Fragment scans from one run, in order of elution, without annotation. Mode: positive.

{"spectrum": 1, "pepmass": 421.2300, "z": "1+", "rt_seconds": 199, "mz": [421.2325, 146.9818, 321.1436, 221.0589, 203.0473, 84.0819, 120.0457, 322.1498, 86.0976, 89.0608, 149.0245, 226.1998, 129.1036, 276.2309], "intensity": [10000, 3684, 2788, 909, 751, 429, 425, 388, 384, 262, 244, 219, 206, 183]}

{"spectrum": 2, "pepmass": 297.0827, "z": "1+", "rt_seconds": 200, "mz": [283.0297, 281.0564, 232.9281, 284.0304, 250.9429, 267.0038, 91.0580, 87.0445, 285.0323, 225.0464, 84.9609, 282.0542, 251.1205, 167.0557, 81.0711, 204.9360, 114.9627, 274.9197, 95.0867, 159.9710, 268.0029, 239.0893, 87.0403, 176.9399, 83.0865, 121.0656, 89.0606, 109.1022], "intensity": [10000, 3242, 2993, 2979, 2769, 2378, 2170, 1882, 1290, 1273, 874, 851, 504, 464, 441, 435, 396, 371, 364, 357, 354, 350, 324, 305, 304, 288, 273, 265]}

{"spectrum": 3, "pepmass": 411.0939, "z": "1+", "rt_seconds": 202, "mz": [411.0937, 301.1462, 84.0823, 355.2336, 129.1040, 140.0697, 84.0452, 87.0455, 357.4250, 189.0194, 85.0853], "intensity": [10000, 652, 602, 260, 195, 145, 141, 140, 134, 133, 123]}

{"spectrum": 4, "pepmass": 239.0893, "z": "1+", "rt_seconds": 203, "mz": [89.0602, 239.0889, 133.0861, 217.9595, 194.9434, 84.9604, 163.0754, 95.0870, 105.0351, 109.1025, 195.1411, 216.0582, 81.0712, 195.1244, 137.0974, 109.0661, 123.1179, 192.9742, 225.0451, 90.0644, 93.0710, 103.0766, 139.0768, 216.9671, 177.1141, 191.9737, 134.0901, 85.0660], "intensity": [10000, 8774, 4783, 3911, 2832, 1904, 1337, 1327, 1121, 1022, 822, 794, 748, 734, 396, 394, 378, 361, 345, 340, 338, 335, 323, 316, 293, 287, 287, 286]}

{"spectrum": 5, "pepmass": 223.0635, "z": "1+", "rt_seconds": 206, "mz": [223.0671, 200.9724, 155.9768, 177.9564, 176.9805, 113.9639, 159.9693, 199.9966, 141.9604, 149.0233, 156.9835, 119.0494, 165.0546, 178.1254, 131.9745, 93.0714, 125.0726, 174.9958, 207.0351, 201.9764, 121.0665, 137.9657, 160.9895, 89.0611, 159.9484, 79.0555, 132.9605, 194.9948], "intensity": [10000, 6250, 5840, 5386, 4128, 3723, 3655, 3379, 3254, 2334, 2313, 2256, 1858, 1680, 1442, 1383, 1333, 1183, 1136, 1088, 1054, 931, 922, 848, 836, 817, 810, 806]}

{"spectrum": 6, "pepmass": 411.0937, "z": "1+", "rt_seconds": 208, "mz": [411.0936, 301.1462, 84.0817, 355.2295, 189.0183, 176.1967, 136.0771, 371.1666, 352.7700, 342.8612, 83.9963, 118.8543], "intensity": [10000, 622, 246, 192, 184, 160, 159, 155, 150, 145, 126, 125]}

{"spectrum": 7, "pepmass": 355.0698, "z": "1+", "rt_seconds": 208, "mz": [91.0579, 285.0096, 355.0695, 286.0098, 95.0164, 268.9788, 303.0247, 93.0382, 331.3084, 117.0745, 79.0222, 249.1884, 287.0096, 220.9365, 284.9807, 131.0898, 308.9048, 313.2958, 90.9779, 140.0695, 75.0272, 77.0067, 81.0708, 133.0868, 332.3077, 92.0577, 161.0978, 89.0611], "intensity": [10000, 5776, 5039, 1691, 1631, 1573, 1045, 971, 937, 905, 750, 743, 400, 399, 395, 392, 380, 371, 361, 340, 303, 276, 274, 263, 246, 229, 223, 219]}

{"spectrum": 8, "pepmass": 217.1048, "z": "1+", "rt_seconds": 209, "mz": [217.1046, 194.9434, 190.9561, 155.0703, 173.0807, 172.9553, 122.0195, 111.0444, 203.1434, 172.9440, 149.0142, 157.0279, 195.9451, 193.9501, 186.0319, 212.9553, 176.9341, 84.9607, 177.0083, 95.0867, 131.0029, 83.0504, 154.9434, 121.0299, 119.0869, 81.0711, 95.0505, 174.0858], "intensity": [10000, 1823, 592, 527, 504, 492, 465, 368, 362, 247, 245, 193, 191, 181, 155, 140, 123, 107, 97, 86, 76, 75, 73, 73, 71, 68, 67, 64]}

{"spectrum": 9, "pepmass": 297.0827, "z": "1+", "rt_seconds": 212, "mz": [283.0300, 284.0305, 232.9281, 266.9988, 250.9387, 281.0509, 91.0580, 87.0446, 285.0336, 225.0465, 167.0564, 84.9611, 291.1145, 204.9361, 239.0901, 121.1023, 251.1181, 268.0039, 95.0868, 282.0535, 222.9457, 114.9624, 83.0866, 279.2381, 159.9706, 195.1240, 274.0994, 111.0814], "intensity": [10000, 2905, 2791, 2722, 2222, 2168, 1909, 1649, 1190, 907, 812, 780, 763, 467, 389, 374, 370, 356, 350, 345, 342, 320, 289, 285, 275, 249, 248, 247]}

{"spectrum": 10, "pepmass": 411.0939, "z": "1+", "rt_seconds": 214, "mz": [411.0937, 301.1471, 84.0821, 355.2303, 140.0696, 115.0766, 181.9728, 101.0610, 89.0608, 217.8240, 112.1153, 98.9655, 160.9690], "intensity": [10000, 674, 265, 236, 234, 233, 176, 168, 157, 153, 148, 137, 133]}

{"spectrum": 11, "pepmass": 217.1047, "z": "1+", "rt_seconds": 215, "mz": [217.1046, 194.9435, 190.9564, 155.0704, 122.0210, 173.0811, 172.9560, 111.0443, 172.9443, 149.0125, 203.1431, 157.0281, 195.9454, 212.9570, 129.0563, 154.9438, 194.0061, 154.9334, 213.9704, 177.0083, 186.0314, 176.9740, 84.9609, 135.1182, 193.9488, 121.0299, 130.0331, 176.9349], "intensity": [10000, 1565, 580, 525, 513, 486, 479, 405, 323, 287, 267, 208, 179, 160, 157, 135, 125, 123, 120, 100, 77, 76, 73, 71, 69, 67, 65, 65]}

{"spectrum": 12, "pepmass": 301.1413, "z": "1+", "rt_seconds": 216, "mz": [301.1403, 280.1029, 257.0851, 89.0612, 283.1797, 133.0876, 84.9607, 237.9103, 256.8860, 97.1024, 263.9841, 194.9419, 261.1872, 259.1317, 278.9001, 285.0112, 137.0974, 109.1026, 81.0712, 299.3752, 127.0300, 102.9717, 120.0826, 88.0773, 100.8916], "intensity": [10000, 2808, 2595, 2223, 1886, 1400, 871, 627, 520, 487, 451, 423, 412, 363, 352, 352, 348, 334, 315, 312, 309, 303, 301, 278, 268]}

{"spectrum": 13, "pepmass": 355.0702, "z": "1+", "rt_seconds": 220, "mz": [91.0579, 285.0095, 355.0696, 95.0164, 331.3015, 131.0887, 93.0372, 117.0746, 79.0216, 286.0100, 313.2974, 332.3111, 268.9828, 75.0274, 314.2992, 303.0255, 77.0067, 89.0608, 308.9039, 90.9780, 287.0107, 135.0850, 147.0849, 133.0874, 249.1884, 220.9371, 177.0930, 304.0250], "intensity": [10000, 5610, 4973, 3521, 2386, 2263, 2260, 1866, 1356, 1272, 1241, 1240, 1125, 1086, 992, 931, 750, 597, 538, 336, 327, 309, 286, 284, 275, 255, 251, 238]}

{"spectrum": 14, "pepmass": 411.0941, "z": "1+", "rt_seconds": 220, "mz": [411.0934, 301.1463, 388.8661, 87.0452, 189.0178, 266.9713, 115.0767, 326.2938, 91.9475], "intensity": [10000, 768, 247, 234, 182, 157, 155, 141, 127]}

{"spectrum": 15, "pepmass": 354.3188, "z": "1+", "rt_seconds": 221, "mz": [91.0579, 285.0095, 95.0163, 117.0733, 93.0372, 331.3026, 131.0888, 79.0216, 313.2973, 268.9778, 303.0199, 77.0059, 286.0145, 75.0274, 308.9040, 230.1434, 147.0849, 135.0850, 332.3085, 354.3233, 121.0689, 97.1024, 149.1006, 107.0535, 314.3000, 145.1056, 231.1469, 269.9828], "intensity": [10000, 7720, 5972, 3909, 3872, 3833, 2979, 2961, 2145, 1912, 1780, 1421, 1393, 1305, 929, 928, 877, 866, 809, 796, 482, 478, 475, 461, 454, 405, 402, 331]}

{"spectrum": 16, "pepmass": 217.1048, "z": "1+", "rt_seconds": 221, "mz": [217.1047, 194.9433, 122.0195, 190.9563, 172.9551, 155.0704, 173.0833, 203.1465, 149.0121, 111.0456, 172.9439, 157.0282, 212.9559, 186.0314, 195.9457, 123.0248, 123.0819, 80.9490, 154.9437, 167.0241, 107.0867, 84.9610, 101.0608, 177.0093, 213.9721, 135.1180, 195.9610, 194.0069], "intensity": [10000, 1371, 680, 618, 606, 457, 428, 341, 288, 283, 200, 196, 196, 178, 155, 97, 87, 85, 81, 75, 73, 73, 72, 70, 66, 66, 66, 63]}

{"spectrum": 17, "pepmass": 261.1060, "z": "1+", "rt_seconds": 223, "mz": [120.0824, 238.9330, 84.9603, 256.9401, 244.0963, 86.0615, 237.9122, 214.2197, 90.9781, 215.1200, 104.0540, 175.0293, 149.0246, 200.0694, 113.0610, 95.0866, 85.1023, 124.9796, 136.0500, 86.0114], "intensity": [10000, 5388, 5297, 4470, 3034, 2971, 2918, 2507, 2265, 1332, 1247, 1005, 940, 868, 736, 645, 571, 565, 540, 510]}

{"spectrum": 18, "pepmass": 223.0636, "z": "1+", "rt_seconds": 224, "mz": [223.0670, 200.9721, 155.9746, 177.9563, 199.9966, 176.9832, 159.9691, 113.9653, 141.9586, 156.9837, 125.0726, 119.0495, 149.0236, 93.0704, 174.9933, 165.0544, 178.1252, 131.9759, 132.9606, 121.0665, 194.9942, 201.9769, 160.9890, 101.9513, 159.9480, 95.0869, 207.0352, 137.9658], "intensity": [10000, 9565, 8364, 5923, 5127, 4319, 3857, 3347, 3247, 2996, 2452, 2385, 2224, 2057, 1819, 1635, 1570, 1504, 1260, 1199, 1091, 1077, 1054, 1036, 1011, 953, 912, 879]}

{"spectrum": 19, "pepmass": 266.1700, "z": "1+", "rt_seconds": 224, "mz": [98.9847, 203.1391, 220.9097, 212.1477, 136.0637, 95.0869, 136.0774, 244.8896, 84.9609, 256.9435, 245.0725, 227.0428, 216.8955, 172.9793, 83.0869, 109.0661, 82.9879, 109.1024, 209.1209, 157.0907, 227.1421, 203.0248, 81.0710, 119.0866, 263.0837, 107.0872, 238.9175, 206.1208], "intensity": [10000, 9410, 6621, 6317, 5825, 4702, 4669, 4249, 2497, 2008, 1985, 1855, 1780, 1709, 1418, 1406, 1373, 1356, 1354, 1345, 1338, 1336, 1298, 1296, 1260, 1254, 1234, 1225]}

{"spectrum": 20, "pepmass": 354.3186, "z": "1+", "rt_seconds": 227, "mz": [91.0578, 95.0164, 285.0095, 331.3024, 117.0731, 131.0888, 93.0371, 79.0215, 313.2923, 75.0266, 77.0067, 332.3047, 286.0152, 314.2950, 268.9825, 107.0537, 147.0855, 308.9043, 121.0694, 81.0015, 97.1026, 303.0237, 145.1064, 135.0850, 149.1009, 111.1175, 295.2870, 99.0636], "intensity": [10000, 8027, 6445, 6011, 5576, 5371, 5068, 3713, 3518, 2129, 1743, 1586, 1327, 1290, 1246, 1209, 1104, 1002, 930, 878, 875, 870, 864, 854, 826, 636, 430, 394]}

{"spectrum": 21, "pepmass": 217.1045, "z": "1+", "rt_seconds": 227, "mz": [217.1046, 194.9434, 122.0194, 190.9561, 173.0811, 155.0701, 172.9559, 172.9443, 203.1435, 149.0140, 111.0457, 195.9449, 213.9721, 154.9437, 157.0273, 121.1024, 123.0248, 176.9341, 129.0560, 212.9550, 154.9327, 194.0051, 193.9504, 123.0815, 177.0083, 175.9956, 95.0868, 195.9597], "intensity": [10000, 1279, 560, 549, 533, 510, 405, 335, 278, 244, 225, 187, 153, 143, 105, 80, 78, 70, 64, 63, 63, 60, 58, 56, 55, 54, 53, 52]}

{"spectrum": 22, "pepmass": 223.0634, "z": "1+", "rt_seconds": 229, "mz": [223.0670, 200.9724, 155.9768, 177.9562, 176.9833, 199.9968, 113.9640, 159.9713, 141.9588, 156.9837, 119.0494, 149.0234, 165.0568, 125.0726, 174.9934, 178.1254, 121.0665, 207.0349, 131.9759, 93.0713, 153.9611, 137.9658, 124.0889, 201.9753, 178.9593, 207.1415, 194.9939, 132.9606], "intensity": [10000, 8701, 7725, 4805, 4263, 4194, 4019, 3438, 2847, 2495, 2393, 2229, 2218, 1891, 1797, 1592, 1210, 1196, 1160, 1145, 1037, 996, 956, 880, 862, 853, 850, 839]}

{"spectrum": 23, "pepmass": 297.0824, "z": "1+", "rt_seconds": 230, "mz": [283.0298, 232.9279, 250.9383, 281.0561, 284.0305, 266.9987, 91.0587, 84.9611, 87.0454, 225.0467, 95.0870, 285.0309, 268.0022, 97.1022, 81.0711, 222.9470, 282.0544, 109.1023, 204.9353, 279.2354, 274.9177, 89.0609, 121.1025, 256.9105, 194.9513, 167.0553, 176.9393, 123.0821], "intensity": [10000, 5332, 4380, 3057, 2664, 2455, 1687, 1573, 1493, 1313, 1148, 889, 607, 595, 580, 548, 528, 511, 485, 476, 454, 412, 335, 334, 330, 327, 322, 317]}

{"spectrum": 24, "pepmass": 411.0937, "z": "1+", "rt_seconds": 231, "mz": [411.0930, 301.1460, 87.0453, 355.2303, 115.0761, 406.2387, 401.2975], "intensity": [10000, 868, 387, 264, 234, 190, 182]}

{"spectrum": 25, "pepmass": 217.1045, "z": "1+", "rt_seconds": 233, "mz": [217.1045, 194.9432, 172.9550, 190.9561, 122.0209, 173.0809, 155.0704, 203.1432, 111.0457, 172.9440, 157.0283, 149.0143, 186.0316, 195.9453, 129.0562, 213.9707, 154.9332, 154.9443, 123.0252, 125.0973, 172.1349, 195.9601, 212.9550, 81.0713, 194.0065, 84.9608, 141.0019, 175.9954], "intensity": [10000, 1260, 692, 569, 537, 473, 467, 391, 284, 224, 193, 177, 164, 156, 153, 111, 89, 87, 83, 79, 79, 78, 74, 74, 68, 68, 67, 62]}

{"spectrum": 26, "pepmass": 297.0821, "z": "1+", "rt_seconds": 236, "mz": [283.0298, 232.9277, 284.0310, 281.0514, 267.0036, 250.9428, 91.0581, 87.0454, 84.9611, 285.0324, 95.0869, 225.0446, 81.0711, 204.9350, 282.0550, 268.0018, 279.2360, 186.2240, 114.9625, 89.0609, 176.9409, 135.1179, 109.1025, 167.0559, 239.0900, 133.1023, 83.0869, 93.0715], "intensity": [10000, 4004, 2966, 2959, 2717, 2678, 2352, 1543, 1389, 1091, 1076, 704, 599, 598, 522, 432, 421, 407, 378, 375, 366, 346, 343, 329, 305, 304, 294, 294]}

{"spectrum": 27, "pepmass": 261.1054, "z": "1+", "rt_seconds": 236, "mz": [120.0810, 256.9444, 244.0962, 84.9611, 238.9335, 90.9780, 237.9120, 86.0616, 175.0303, 104.0541, 113.0359, 149.0249, 199.1355, 121.0848, 215.1204, 256.8854, 205.1259, 233.1300, 221.1180, 189.0543, 187.1256, 171.0164, 111.0819, 166.0901, 134.9694, 112.0888, 94.0795], "intensity": [10000, 5276, 4206, 4094, 3992, 3186, 3117, 3002, 2546, 2436, 1207, 990, 985, 943, 936, 877, 846, 722, 715, 704, 681, 673, 625, 619, 599, 586, 567]}

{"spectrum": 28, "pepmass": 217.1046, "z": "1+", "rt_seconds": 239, "mz": [217.1045, 194.9435, 122.0209, 190.9560, 172.9556, 155.0703, 203.1464, 173.0810, 111.0444, 172.9441, 149.0140, 123.0255, 190.9690, 186.0315, 157.0271, 212.9548, 195.9449, 213.9718, 154.9435, 129.0560, 175.9964, 130.0333, 195.9606, 136.9324, 83.0866, 80.9490, 123.0819, 177.0082], "intensity": [10000, 1124, 812, 630, 597, 453, 366, 364, 356, 305, 216, 184, 179, 175, 119, 89, 87, 86, 82, 79, 75, 75, 74, 73, 68, 67, 66, 64]}

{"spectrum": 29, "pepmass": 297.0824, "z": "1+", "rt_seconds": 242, "mz": [283.0296, 232.9276, 284.0305, 281.0511, 250.9383, 266.9989, 91.0580, 87.0446, 285.0330, 225.0464, 84.9611, 81.0712, 95.0868, 109.1024, 282.0558, 204.9353, 133.0662, 279.2338, 186.2234, 167.0556, 114.9624, 83.0867, 239.0896, 268.0018, 121.1027, 222.9463, 87.0408, 233.1093], "intensity": [10000, 3943, 3323, 2871, 2656, 2515, 2031, 1833, 1376, 1310, 1295, 1129, 1017, 588, 565, 565, 504, 495, 458, 456, 455, 432, 416, 383, 379, 371, 341, 336]}

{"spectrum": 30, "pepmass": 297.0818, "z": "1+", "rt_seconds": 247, "mz": [283.0300, 232.9280, 250.9387, 267.0036, 284.0307, 281.0560, 91.0580, 84.9612, 81.0712, 87.0455, 95.0871, 204.9363, 186.2243, 279.2372, 239.0898, 268.0028, 285.0316, 83.0866, 225.0455, 109.1021, 133.0656, 85.1022, 237.2242, 97.1025, 114.9624, 167.0567, 282.0530, 137.0974], "intensity": [10000, 4133, 3440, 3037, 2964, 2922, 2546, 1725, 1516, 1501, 1362, 1345, 1208, 1108, 1025, 625, 592, 586, 551, 545, 473, 446, 441, 424, 414, 412, 404, 396]}

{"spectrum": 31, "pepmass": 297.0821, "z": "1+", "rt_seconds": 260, "mz": [283.0300, 232.9275, 250.9382, 284.0354, 266.9985, 91.0581, 186.2216, 81.0704, 281.0557, 84.9610, 95.0869, 279.2358, 225.0461, 109.1024, 87.0454, 275.1917, 97.1025, 268.0029, 282.0544, 176.9402, 204.9355, 107.0869, 237.2236, 121.1023, 83.0868, 123.1179, 239.0883, 133.0661], "intensity": [10000, 4783, 3450, 3206, 2625, 2472, 1897, 1815, 1743, 1682, 1588, 1533, 1328, 1194, 1161, 1055, 1031, 1024, 955, 944, 937, 563, 509, 505, 449, 444, 442, 424]}

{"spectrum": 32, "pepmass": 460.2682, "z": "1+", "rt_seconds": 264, "mz": [119.0858, 135.0805, 120.0891, 415.2125, 107.0860, 281.1385, 147.0670, 129.0562], "intensity": [10000, 2230, 1035, 560, 410, 254, 207, 205]}

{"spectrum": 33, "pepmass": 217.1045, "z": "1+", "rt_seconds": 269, "mz": [217.1046, 122.0210, 194.9427, 172.9555, 190.9561, 155.0723, 203.1429, 177.1274, 111.0457, 173.0834, 149.0142, 172.9442, 194.0066, 157.0278, 154.9433, 186.0316, 172.1353, 212.9533, 213.9709, 195.9601, 123.0250, 130.0332, 119.0868, 87.0454, 141.0022, 177.0087, 129.0564, 80.9490], "intensity": [10000, 941, 711, 588, 521, 468, 415, 383, 361, 349, 287, 283, 209, 200, 198, 187, 179, 140, 139, 114, 107, 106, 102, 101, 98, 97, 88, 87]}

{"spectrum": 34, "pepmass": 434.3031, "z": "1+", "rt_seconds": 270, "mz": [175.0013, 434.3035, 411.2863, 229.0052, 193.0150, 214.9885, 198.0201, 230.0054, 321.1501, 281.1095, 173.0080, 267.0944, 412.2967, 119.0872, 149.0249, 247.0153, 429.2571, 231.0009, 89.0608, 213.0105, 86.0978, 198.9933, 409.2833, 232.9982, 192.9654, 172.9947, 215.0065, 177.0011], "intensity": [10000, 4873, 2100, 2037, 1588, 1324, 1187, 1163, 1010, 477, 460, 428, 412, 404, 368, 361, 357, 337, 325, 324, 305, 296, 292, 290, 282, 278, 277, 271]}

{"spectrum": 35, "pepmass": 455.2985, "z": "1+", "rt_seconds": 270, "mz": [455.2977, 175.0015, 413.2661, 434.3117, 171.0163, 173.0078, 414.2778, 411.2941, 193.0137, 194.9622, 409.2973, 397.2512, 197.7948, 325.0971, 197.8856, 154.0660, 89.0607], "intensity": [10000, 3062, 1421, 1127, 844, 828, 780, 735, 394, 307, 223, 174, 172, 171, 170, 169, 156]}

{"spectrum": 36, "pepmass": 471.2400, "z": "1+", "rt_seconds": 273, "mz": [194.9407, 212.9511, 217.9564, 171.0139, 184.9591, 166.9457, 235.9711, 447.2804, 195.9440, 218.9612, 182.9927, 227.9423, 194.9929, 213.9551, 219.9884, 239.1154, 186.9377, 202.9693, 448.2796, 89.0609, 248.0191, 234.0016], "intensity": [10000, 7539, 6831, 2347, 1818, 1418, 1013, 970, 952, 809, 696, 646, 577, 530, 392, 367, 276, 245, 239, 222, 207, 202]}

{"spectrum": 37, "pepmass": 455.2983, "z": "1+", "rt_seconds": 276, "mz": [455.2979, 175.0013, 171.0140, 413.2663, 173.0054, 434.3118, 414.2770, 411.2941, 409.2939, 193.0139, 155.0205, 387.2657, 140.0699, 182.0241, 239.1161, 332.1384, 80.9488, 437.2959, 80.8970], "intensity": [10000, 2739, 1548, 1304, 1099, 1078, 737, 602, 570, 332, 257, 257, 249, 228, 199, 197, 194, 172, 154]}

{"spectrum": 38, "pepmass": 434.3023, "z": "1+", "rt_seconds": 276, "mz": [175.0014, 434.3035, 229.0015, 411.2881, 193.0120, 214.9884, 321.1495, 230.0058, 247.0163, 412.2969, 213.0086, 89.0608, 231.0005, 198.0191, 232.9994, 84.0818, 192.9660, 281.1082, 176.0019, 156.9921, 182.0245, 85.1027, 149.0249, 200.2413, 429.2562, 173.0077, 215.0061, 215.9878], "intensity": [10000, 6606, 3608, 2064, 2017, 1370, 1151, 1137, 1122, 939, 842, 829, 724, 533, 523, 517, 505, 482, 471, 447, 431, 409, 406, 405, 403, 393, 381, 380]}

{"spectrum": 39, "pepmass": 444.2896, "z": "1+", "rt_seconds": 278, "mz": [168.9906, 184.9856, 359.0279, 444.2881, 421.2720, 175.0012, 91.0579, 167.0577, 422.2744, 360.0280, 170.9705, 187.0040, 225.0465, 169.9934, 149.0465, 343.0016, 421.2212, 133.0868, 193.0134, 202.9981, 89.0609, 166.9975, 91.9264, 324.9906, 185.9884, 429.0919, 186.9877, 93.0379], "intensity": [10000, 7681, 5244, 5161, 4348, 3928, 3538, 2231, 1614, 1304, 1259, 983, 861, 767, 727, 659, 358, 353, 337, 329, 291, 272, 265, 258, 218, 211, 209, 207]}

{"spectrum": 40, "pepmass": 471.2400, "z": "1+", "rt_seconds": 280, "mz": [194.9406, 217.9565, 212.9511, 171.0164, 184.9564, 235.9711, 166.9480, 239.1165, 195.9442, 447.2809, 218.9610, 182.9927, 213.9550, 234.0046, 448.2784, 194.9929, 227.9401, 219.9873, 196.9385, 172.0162, 153.0054, 155.0210, 176.9320, 239.0943, 427.2587], "intensity": [10000, 7192, 6553, 2642, 1998, 1439, 1246, 1037, 936, 876, 764, 668, 644, 549, 506, 501, 478, 474, 369, 277, 270, 260, 246, 228, 210]}

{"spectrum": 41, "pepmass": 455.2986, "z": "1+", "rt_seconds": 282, "mz": [455.2985, 175.0014, 171.0140, 173.0058, 434.3033, 413.2644, 411.2872, 414.2782, 387.2665, 409.2982, 415.2620, 193.0146, 89.0609, 95.0866, 413.2216, 80.9490, 176.9831, 239.1146, 205.8355, 155.0211, 301.1442, 198.0198, 433.9842, 140.0699, 390.3931, 153.1792, 123.1189, 91.0556], "intensity": [10000, 2158, 1525, 889, 884, 801, 697, 545, 221, 216, 214, 210, 200, 172, 170, 135, 132, 129, 129, 118, 113, 110, 107, 103, 103, 96, 92, 87]}

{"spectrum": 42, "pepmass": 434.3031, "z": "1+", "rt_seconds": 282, "mz": [175.0013, 434.3027, 229.0011, 411.2875, 214.9886, 193.0149, 230.0053, 198.0171, 232.9969, 247.0155, 231.0026, 213.0097, 173.0081, 281.1101, 197.0147, 89.0609, 267.0937, 95.0171, 200.2401, 215.9873, 176.9833, 321.1476, 156.9918, 172.9946, 248.0151, 229.9827, 412.2972, 215.0064], "intensity": [10000, 6011, 3569, 2161, 1475, 1393, 1310, 1147, 1145, 1046, 915, 908, 856, 778, 703, 701, 649, 523, 368, 359, 353, 345, 339, 338, 333, 310, 309, 303]}

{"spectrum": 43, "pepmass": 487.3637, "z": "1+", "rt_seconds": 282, "mz": [171.0139, 239.1127, 469.3518, 419.1773, 155.0209, 172.0163, 194.9435, 153.0032, 470.3533, 95.0861, 217.9597, 419.0019, 81.0713, 212.9540, 401.1748, 221.1052, 240.1175, 95.0169, 83.0866, 109.1023, 239.0911, 442.1974, 471.3572, 420.1843, 119.0868, 325.2601, 241.1132, 437.1935], "intensity": [10000, 3618, 2048, 2023, 1508, 1112, 1105, 1013, 953, 903, 854, 760, 735, 663, 643, 532, 519, 496, 495, 295, 278, 277, 266, 260, 258, 253, 232, 227]}

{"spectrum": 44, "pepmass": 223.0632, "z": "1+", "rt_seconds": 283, "mz": [155.9745, 200.9723, 223.0669, 177.9589, 156.9839, 159.9714, 149.0234, 113.9639, 141.9586, 125.0726, 199.9969, 176.9832, 174.9956, 124.0886, 105.0337, 153.9592, 93.0714, 179.1221, 132.9604, 160.9892, 119.0506, 131.9758, 95.0870, 165.0571, 159.9479, 109.1026, 101.9514, 121.1027], "intensity": [10000, 9590, 7002, 5718, 3142, 2964, 2678, 2632, 2578, 2125, 1797, 1748, 1702, 1639, 1316, 1261, 1211, 1180, 1172, 1136, 1130, 1119, 1094, 1077, 1052, 1049, 1021, 981]}

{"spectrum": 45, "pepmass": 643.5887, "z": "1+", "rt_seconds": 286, "mz": [171.0138, 155.0189, 391.3054, 643.5872, 153.0053, 172.0166, 89.0611, 407.3090, 392.3145, 140.0701], "intensity": [10000, 2192, 1996, 1663, 1180, 1090, 651, 432, 406, 405]}

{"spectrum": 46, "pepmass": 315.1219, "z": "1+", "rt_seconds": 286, "mz": [149.0597, 105.0338, 150.0630, 81.0704, 95.0860, 223.0640, 225.0460, 279.2318, 268.2999], "intensity": [10000, 1582, 1089, 257, 257, 242, 237, 237, 207]}

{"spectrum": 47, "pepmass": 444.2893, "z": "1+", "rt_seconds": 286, "mz": [168.9907, 184.9856, 175.0013, 444.2879, 421.2726, 359.0281, 91.0578, 167.0578, 422.2740, 170.9698, 360.0355, 187.0040, 169.9937, 149.0466, 89.0609, 343.0003, 341.0221, 193.0139, 166.9964, 185.9878, 202.9979, 225.0444, 133.0869, 201.0535, 419.2628], "intensity": [10000, 6450, 4897, 4597, 3909, 3904, 2747, 1949, 1379, 1120, 1093, 739, 612, 604, 426, 287, 265, 265, 264, 241, 241, 239, 233, 220, 214]}

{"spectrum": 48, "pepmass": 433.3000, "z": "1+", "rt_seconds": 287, "mz": [229.0012, 175.0013, 433.2988, 214.9853, 247.0118, 213.0064, 232.9960, 281.1055, 172.9953, 411.2878, 197.0115, 230.0014, 267.0895, 297.1010, 119.0859, 198.9907, 283.0888, 156.9996, 193.0120, 248.9945, 198.0166, 173.0080, 167.0562, 248.0131, 214.0061, 409.2839, 89.0610, 215.9891], "intensity": [10000, 6909, 5186, 3755, 3386, 2910, 2195, 1990, 1832, 1775, 1732, 1731, 1460, 1337, 1295, 1208, 1070, 1028, 992, 950, 809, 798, 775, 746, 735, 721, 665, 660]}

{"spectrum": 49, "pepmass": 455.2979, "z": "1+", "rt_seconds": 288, "mz": [455.2977, 171.0139, 175.0011, 434.3035, 411.2952, 413.2739, 173.0080, 414.2767, 153.0054, 193.0149, 387.2620, 155.0207, 409.2943, 415.2654, 431.2609, 239.1164, 89.0608, 416.2561, 80.9489, 83.0869, 391.3105, 101.0610, 369.2555, 93.0710, 397.2498, 410.2996, 81.0709, 133.0871], "intensity": [10000, 1639, 1431, 758, 357, 347, 321, 302, 250, 229, 160, 127, 111, 107, 107, 99, 98, 89, 81, 79, 77, 76, 73, 72, 70, 68, 64, 64]}

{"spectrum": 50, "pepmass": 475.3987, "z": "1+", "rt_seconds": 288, "mz": [171.0138, 429.2502, 155.0190, 475.4011, 192.9645, 89.0601, 239.1169, 172.0137, 153.0036, 430.2618, 391.3058, 133.0875, 173.0131, 223.1216, 434.3077, 233.0357, 174.9550, 240.1143, 261.0660, 431.2561, 229.0039, 392.3140, 205.0027, 107.0502, 269.9817, 225.0467], "intensity": [10000, 2759, 2087, 1754, 1665, 1594, 1426, 1420, 1346, 1131, 999, 850, 789, 610, 566, 543, 458, 350, 291, 267, 266, 248, 229, 217, 202, 201]}

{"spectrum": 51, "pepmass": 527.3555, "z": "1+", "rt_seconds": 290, "mz": [527.3554, 509.3458, 510.3484, 89.0611, 130.1608, 511.3519, 133.0872], "intensity": [10000, 353, 223, 210, 210, 54, 51]}

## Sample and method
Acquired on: Q Exactive
This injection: run type: blank
Title: Soil from Forensics Body Decomposition Project
